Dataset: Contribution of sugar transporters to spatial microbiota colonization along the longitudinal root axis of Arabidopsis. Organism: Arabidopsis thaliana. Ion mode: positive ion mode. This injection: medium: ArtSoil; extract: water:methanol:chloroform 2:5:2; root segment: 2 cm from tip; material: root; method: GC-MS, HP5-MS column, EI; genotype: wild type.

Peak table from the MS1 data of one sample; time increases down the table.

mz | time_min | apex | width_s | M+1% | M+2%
119.004 | 22.63 | 2.7e3 | 15 | - | -
269.055 | 22.63 | 2.1e3 | 8 | - | -
327.048 | 22.64 | 7.7e3 | 4 | - | -
343.055 | 22.65 | 2.7e3 | 1 | - | -
255.032 | 22.66 | 2.6e3 | 5 | - | -
328.046 | 22.66 | 2.3e3 | 1 | - | -
403.064 | 22.67 | 2.2e3 | 30 | - | -
327.044 | 22.67 | 7.4e3 | 5 | 36 | -
225.056 | 22.71 | 2.4e3 | 1 | - | -
329.049 | 22.74 | 2.6e3 | 12 | - | -
197.086 | 22.74 | 2.4e3 | 2 | - | -
503.135 | 22.75 | 5.4e3 | 3 | - | -
255.030 | 22.75 | 3.1e3 | 21 | 21 | -
401.012 | 22.75 | 2.2e3 | 3 | - | -
251.004 | 22.75 | 1.8e3 | 5 | - | -
267.021 | 22.75 | 6.0e3 | 42 | - | -
369.141 | 22.75 | 1.9e3 | 2 | - | -
432.106 | 22.75 | 1.9e3 | 2 | - | -
195.059 | 22.75 | 1.8e3 | 4 | - | -
221.096 | 22.75 | 1.1e4 | 3 | 23 | 14
343.048 | 22.75 | 3.5e3 | 2 | - | -
504.134 | 22.75 | 3.1e3 | 3 | - | -
295.119 | 22.75 | 2.7e3 | 2 | - | -
505.132 | 22.75 | 2.0e3 | 3 | 45 | 21
265.034 | 22.76 | 5.2e3 | 133 | - | -
192.013 | 22.76 | 2.2e3 | 52 | - | -
217.107 | 22.76 | 2.4e3 | 6 | - | -
343.051 | 22.77 | 3.4e3 | 8 | - | -
269.054 | 22.77 | 2.3e3 | 7 | - | -
193.005 | 22.78 | 3.8e3 | 1 | - | -
195.063 | 22.78 | 2.0e3 | 2 | - | -
343.055 | 22.80 | 3.0e3 | 2 | - | -
328.048 | 22.80 | 2.9e3 | 16 | - | -
255.032 | 22.82 | 2.7e3 | 3 | - | -
329.050 | 22.83 | 2.6e3 | 5 | - | -
217.110 | 22.83 | 2.5e3 | 3 | - | -
193.007 | 22.84 | 4.1e3 | 3 | - | -
193.005 | 22.85 | 4.0e3 | 13 | - | -
269.053 | 22.87 | 2.2e3 | 3 | - | -
269.056 | 22.90 | 2.3e3 | 3 | - | -
